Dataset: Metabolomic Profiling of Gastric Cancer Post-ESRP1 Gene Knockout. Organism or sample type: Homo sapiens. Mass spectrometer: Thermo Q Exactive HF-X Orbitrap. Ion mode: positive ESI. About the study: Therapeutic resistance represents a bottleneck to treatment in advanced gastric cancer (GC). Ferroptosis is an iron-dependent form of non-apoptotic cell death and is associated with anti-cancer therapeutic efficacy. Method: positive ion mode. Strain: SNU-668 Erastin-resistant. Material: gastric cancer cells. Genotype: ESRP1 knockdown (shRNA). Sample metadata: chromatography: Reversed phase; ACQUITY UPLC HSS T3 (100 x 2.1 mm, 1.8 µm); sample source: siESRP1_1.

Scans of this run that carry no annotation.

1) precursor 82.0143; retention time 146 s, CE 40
55.055, 678
62.024, 4824
71.030, 10000
80.035, 340
82.014, 1335

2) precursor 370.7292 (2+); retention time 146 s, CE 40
70.066, 9790
72.081, 886
73.047, 1954
84.045, 945
84.081, 1418
86.097, 1255
91.058, 926
129.102, 829
175.118, 1009
285.009, 1194
303.076, 863
355.068, 1621
356.202, 1425
370.730, 10000

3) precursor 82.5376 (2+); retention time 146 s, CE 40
55.055, 880
62.024, 4219
62.525, 769
63.023, 498
71.030, 10000
71.530, 1918
72.028, 1190
80.035, 375
82.537, 215
100.024, 1157

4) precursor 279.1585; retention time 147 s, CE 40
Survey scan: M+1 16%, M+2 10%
56.050, 233
57.071, 704
69.070, 222
70.065, 1544
72.082, 458
84.045, 255
84.082, 557
86.097, 624
110.072, 538
120.082, 222
121.027, 277
129.102, 283
149.023, 10000
150.027, 662

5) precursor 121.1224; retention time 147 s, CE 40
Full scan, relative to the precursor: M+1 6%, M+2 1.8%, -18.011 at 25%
65.039, 1206
91.055, 1066
93.070, 1701
94.074, 1967
104.058, 10000
105.072, 654
107.029, 910
107.073, 937

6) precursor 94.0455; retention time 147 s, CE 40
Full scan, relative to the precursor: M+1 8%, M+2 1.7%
62.024, 3594
63.023, 514
67.055, 368
71.030, 10000
72.028, 1296
80.035, 394
82.014, 664

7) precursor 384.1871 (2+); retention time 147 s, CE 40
70.066, 9404
74.060, 1119
84.081, 1000
86.096, 786
101.071, 4724
110.071, 8633
129.066, 2542
166.060, 856
251.149, 1102
252.072, 1378
282.640, 1321
311.151, 823
320.158, 10000
320.660, 2754

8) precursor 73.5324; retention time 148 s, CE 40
55.019, 307
55.055, 5659
56.050, 1150
56.058, 554
57.034, 546
58.042, 281
61.011, 1277
62.024, 3540
62.525, 428
62.990, 367
63.023, 282
71.030, 10000
71.530, 1829
72.028, 1197

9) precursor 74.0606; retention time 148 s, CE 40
56.050, 484
56.058, 161
56.965, 295
57.034, 645
58.029, 177
62.024, 1708
62.525, 227
63.023, 203
71.030, 4309
71.325, 108
71.530, 655
72.028, 669
74.060, 10000

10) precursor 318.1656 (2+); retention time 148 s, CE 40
70.066, 5625
72.081, 2026
84.045, 1062
84.081, 1603
86.097, 7334
88.040, 1321
103.054, 1017
120.081, 10000
129.103, 1396
133.061, 1159
201.124, 5811
229.120, 2433
310.157, 992
318.168, 2749

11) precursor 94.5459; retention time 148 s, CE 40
62.024, 4187
63.023, 643
67.055, 487
71.030, 10000
72.028, 1786
80.035, 444
82.014, 635

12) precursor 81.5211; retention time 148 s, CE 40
53.039, 216
56.965, 208
62.024, 4700
71.030, 10000
79.055, 911

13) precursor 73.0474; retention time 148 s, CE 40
53.039, 280
55.019, 544
55.055, 7642
56.050, 869
56.058, 581
57.034, 417
61.011, 1821
62.024, 4336
62.525, 507
62.990, 513
71.030, 10000
71.530, 1381
73.047, 8687

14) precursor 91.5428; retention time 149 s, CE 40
56.966, 1068
62.024, 456
65.039, 3271
71.030, 1281
72.937, 1893
73.047, 10000
74.047, 702
82.014, 1858

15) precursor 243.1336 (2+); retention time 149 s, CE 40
70.066, 3179
72.081, 1143
84.045, 6694
84.081, 1522
86.097, 10000
116.966, 444
129.102, 1028
132.102, 4202
197.128, 4714
198.131, 588
219.983, 516
220.980, 431
225.160, 906
243.133, 1517

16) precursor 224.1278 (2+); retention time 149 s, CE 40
58.066, 1044
60.081, 616
70.066, 1017
79.055, 1449
84.081, 759
91.054, 736
93.070, 3877
120.081, 4810
121.065, 1814
121.084, 3901
127.087, 446
165.054, 3684
224.128, 10000
226.044, 759

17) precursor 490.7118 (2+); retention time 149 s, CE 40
70.066, 3188
84.081, 850
86.097, 1779
120.081, 10000
127.051, 728
133.061, 1627
177.103, 5547
178.105, 853
201.124, 1317
205.097, 1418
263.087, 747
481.716, 1055
604.263, 809
776.322, 951

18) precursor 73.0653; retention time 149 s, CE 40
53.039, 258
55.018, 405
55.055, 6484
56.050, 714
56.058, 402
57.034, 547
61.011, 1722
62.024, 4165
62.525, 378
62.990, 619
71.030, 10000
71.530, 1089
73.065, 2859

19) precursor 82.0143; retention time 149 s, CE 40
55.055, 1049
62.024, 4736
71.030, 10000
80.035, 445
82.014, 1284

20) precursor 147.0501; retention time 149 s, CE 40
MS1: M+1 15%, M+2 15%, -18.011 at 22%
68.983, 6268
84.045, 8585
86.993, 10000
91.054, 6449
105.004, 6828
105.070, 6163
119.050, 9040
119.086, 8521

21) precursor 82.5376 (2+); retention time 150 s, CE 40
55.055, 1272
62.024, 4290
62.525, 723
63.023, 601
71.030, 10000
71.530, 1957
72.028, 1359
80.035, 353
100.025, 1171

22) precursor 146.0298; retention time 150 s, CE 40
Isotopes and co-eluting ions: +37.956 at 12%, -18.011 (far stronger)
86.993, 10000
91.054, 5879
105.003, 5171
119.050, 5015

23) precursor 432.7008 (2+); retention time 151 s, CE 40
70.029, 3604
70.066, 5391
86.097, 2391
87.056, 2761
88.040, 10000
120.081, 7451
133.061, 5742
143.045, 1862
185.056, 3662
213.050, 1758
230.077, 6050
318.164, 2434
424.189, 1896
488.261, 4880

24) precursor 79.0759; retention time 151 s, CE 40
53.003, 2037
53.039, 10000
56.965, 2729
60.987, 1041
61.011, 1301
63.998, 3193
77.039, 1515

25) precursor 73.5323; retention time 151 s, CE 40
53.039, 235
55.055, 5361
56.050, 847
56.058, 615
57.034, 318
61.011, 1639
62.024, 4148
62.525, 648
62.991, 393
63.023, 239
71.030, 10000
71.530, 1404
71.723, 222
72.028, 1456

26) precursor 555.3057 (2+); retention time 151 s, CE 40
84.045, 1068
84.081, 1407
86.097, 590
102.055, 845
110.072, 2393
126.055, 987
127.086, 958
181.060, 846
447.274, 702
539.333, 1038
546.304, 2944
546.800, 1070
547.312, 663
555.310, 10000

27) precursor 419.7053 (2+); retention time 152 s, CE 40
70.066, 8438
86.097, 2155
101.071, 2280
110.071, 10000
129.066, 6450
155.081, 3127
200.103, 2448
239.114, 1104
251.148, 877
320.158, 4282
320.660, 1769
355.672, 1852
429.174, 1137
639.305, 1416

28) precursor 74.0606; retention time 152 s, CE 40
56.050, 411
56.058, 124
56.965, 257
57.034, 684
58.029, 143
62.024, 1681
62.525, 179
63.023, 198
71.030, 4182
71.530, 707
72.028, 624
74.060, 10000

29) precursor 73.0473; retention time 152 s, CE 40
53.039, 254
55.018, 363
55.055, 6450
56.050, 745
56.058, 756
57.034, 399
58.042, 262
61.011, 1550
62.024, 3777
62.525, 475
62.990, 421
71.030, 10000
71.530, 1487
73.047, 7798

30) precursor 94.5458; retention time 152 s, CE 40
62.024, 4082
63.023, 662
67.055, 463
71.029, 10000
72.028, 1814
80.035, 350
82.014, 687

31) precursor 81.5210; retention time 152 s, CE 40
53.039, 287
56.965, 246
62.024, 4304
71.030, 10000
79.054, 1074

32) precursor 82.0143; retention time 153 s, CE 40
55.055, 1162
56.965, 239
62.024, 4744
71.030, 10000
80.035, 315
82.014, 1125

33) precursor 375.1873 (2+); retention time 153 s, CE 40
70.066, 3423
76.040, 1428
84.081, 833
86.097, 1791
115.087, 844
120.081, 10000
132.081, 2076
177.101, 890
223.108, 955
235.107, 971
323.674, 8975
324.176, 2595
328.669, 1171
375.188, 2192

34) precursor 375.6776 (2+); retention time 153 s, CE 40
70.065, 3083
76.039, 1366
86.097, 1159
87.056, 882
115.087, 1021
120.081, 10000
121.084, 852
132.080, 2290
177.102, 854
223.108, 800
235.108, 975
323.674, 8213
324.175, 2849
328.665, 1248

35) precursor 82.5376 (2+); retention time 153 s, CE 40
55.055, 1671
62.024, 4011
62.525, 641
63.023, 476
71.030, 10000
71.530, 1919
72.028, 1433
80.035, 344
82.537, 210
100.024, 1093
101.025, 202

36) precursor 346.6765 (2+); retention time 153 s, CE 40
70.065, 3936
72.081, 1550
75.056, 798
76.040, 2300
84.081, 1054
86.097, 3979
105.066, 800
120.081, 10000
132.080, 1183
216.096, 981
223.108, 1129
295.164, 9819
295.666, 2959
470.253, 743

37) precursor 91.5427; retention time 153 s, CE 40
56.965, 834
65.039, 2902
71.029, 1355
72.938, 1704
73.047, 10000
74.047, 645
80.038, 485
82.014, 1407

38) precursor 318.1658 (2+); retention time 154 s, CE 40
70.066, 5796
72.081, 2256
76.040, 1644
84.045, 2595
84.082, 2261
86.097, 8174
110.071, 1510
115.087, 1528
120.081, 10000
155.082, 1440
201.124, 2561
266.654, 4080
318.166, 1902
471.256, 1501

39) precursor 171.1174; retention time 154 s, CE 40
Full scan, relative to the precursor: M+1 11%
69.983, 539
70.980, 612
86.993, 460
87.994, 1242
88.990, 1062
105.003, 475
106.004, 1121
107.001, 1120
124.106, 1693
125.112, 10000
126.115, 773
129.020, 794
130.017, 746
171.119, 572

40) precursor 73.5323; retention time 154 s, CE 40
53.039, 345
55.018, 290
55.055, 5610
56.050, 1140
56.058, 650
57.034, 718
61.011, 1666
62.024, 3772
62.525, 657
62.990, 539
63.023, 271
71.030, 10000
71.530, 1689
72.029, 1130

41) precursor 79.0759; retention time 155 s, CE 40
51.024, 1071
53.003, 2368
53.039, 10000
56.965, 2424
60.987, 847
61.011, 2236
63.998, 4377
73.200, 709
77.039, 2091

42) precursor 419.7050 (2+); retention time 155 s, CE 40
70.066, 10000
70.074, 1503
72.081, 1647
84.044, 1622
84.081, 2057
86.097, 8805
87.100, 1775
101.071, 1519
110.071, 7548
129.065, 3714
200.102, 1662
214.272, 1683
320.160, 2164
355.675, 1691

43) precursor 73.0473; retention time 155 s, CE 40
53.039, 232
55.018, 445
55.055, 5376
56.050, 701
56.058, 415
57.034, 454
58.042, 226
61.011, 1782
62.024, 4116
62.525, 633
62.990, 600
71.030, 10000
71.530, 1704
73.047, 7324

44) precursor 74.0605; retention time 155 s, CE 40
56.050, 399
56.058, 90
56.965, 201
57.034, 625
58.029, 130
62.024, 1667
62.525, 243
63.023, 298
71.030, 4473
71.530, 806
72.029, 528
72.044, 95
74.060, 10000

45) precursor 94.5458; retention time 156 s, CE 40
62.024, 4104
63.023, 561
67.055, 416
71.030, 10000
72.028, 2018
80.035, 465
82.014, 721

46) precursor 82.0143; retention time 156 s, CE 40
55.055, 1285
62.024, 4409
71.030, 10000
80.035, 305
82.014, 1210

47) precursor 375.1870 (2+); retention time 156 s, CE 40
70.066, 3794
76.040, 1448
84.081, 1176
86.097, 1813
87.055, 889
115.051, 1088
120.081, 10000
129.102, 839
132.081, 2102
223.108, 1021
323.674, 8447
324.176, 2942
328.667, 1488
337.670, 839

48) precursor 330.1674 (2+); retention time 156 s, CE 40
56.050, 1145
61.011, 929
70.066, 10000
72.081, 1467
86.097, 2527
87.055, 821
98.984, 1368
104.053, 1219
110.071, 828
116.070, 9502
129.101, 1152
217.117, 1688
234.637, 953
413.226, 1080

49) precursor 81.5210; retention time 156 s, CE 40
53.039, 236
56.965, 220
62.024, 4766
71.030, 10000
79.055, 988

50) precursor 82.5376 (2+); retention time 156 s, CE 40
55.055, 1639
62.024, 4590
62.525, 781
63.023, 539
71.030, 10000
71.530, 1831
72.028, 1288
80.035, 390
100.024, 1082

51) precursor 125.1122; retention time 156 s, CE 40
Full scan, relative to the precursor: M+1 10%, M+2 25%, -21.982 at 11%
62.068, 143
84.012, 231
84.960, 2056
95.080, 143
97.095, 350
98.101, 372
102.022, 284
105.067, 398
106.073, 1437
107.079, 1417
108.044, 244
108.085, 268
125.112, 10000

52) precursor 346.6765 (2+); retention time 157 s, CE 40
70.066, 3965
72.081, 1508
84.044, 1371
84.081, 1425
86.097, 2910
87.055, 901
115.051, 1214
120.081, 10000
166.086, 3025
295.164, 3347
295.664, 970
323.675, 1863
329.182, 895
346.676, 2369

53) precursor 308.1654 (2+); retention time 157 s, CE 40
70.066, 9648
72.081, 6182
76.022, 4507
84.045, 4480
84.081, 7202
86.097, 2576
116.070, 5923
129.102, 9448
132.081, 3562
159.092, 5933
162.021, 2625
170.059, 10000
179.049, 3628
299.650, 6772

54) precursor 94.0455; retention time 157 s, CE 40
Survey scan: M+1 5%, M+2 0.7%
62.024, 3767
63.023, 471
67.054, 323
71.030, 10000
72.028, 1339
80.035, 458
82.014, 679

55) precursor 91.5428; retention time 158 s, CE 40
56.965, 970
62.024, 630
65.039, 2347
65.982, 364
71.030, 1223
72.937, 1368
73.047, 10000
74.046, 643
82.014, 1288

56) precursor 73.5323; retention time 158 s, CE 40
55.018, 354
55.055, 5181
56.050, 824
56.058, 745
57.034, 538
61.011, 1616
62.024, 4199
62.525, 722
62.990, 575
63.023, 243
71.030, 10000
71.530, 1670
72.029, 1204

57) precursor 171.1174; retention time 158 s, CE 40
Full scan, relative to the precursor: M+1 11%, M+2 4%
69.983, 981
70.980, 993
86.993, 751
87.994, 1550
88.990, 1440
105.003, 543
106.004, 1071
107.001, 987
124.106, 1715
125.112, 10000
126.116, 751
129.020, 803
130.017, 803
171.117, 504

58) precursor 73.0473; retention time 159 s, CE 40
55.018, 356
55.055, 4727
56.050, 673
56.059, 376
57.034, 316
61.011, 1525
62.024, 3977
62.525, 471
62.990, 363
71.030, 10000
71.530, 1278
73.047, 7148

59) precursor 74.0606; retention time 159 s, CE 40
56.050, 461
56.057, 88
56.965, 162
57.034, 579
62.024, 1503
62.525, 302
63.023, 261
71.030, 4348
71.530, 720
72.028, 803
74.060, 10000

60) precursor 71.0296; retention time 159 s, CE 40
53.003, 468
53.039, 473
54.678, 477
55.055, 10000
56.050, 402
57.058, 2622
62.024, 2144
62.525, 413
63.876, 346
71.030, 7251
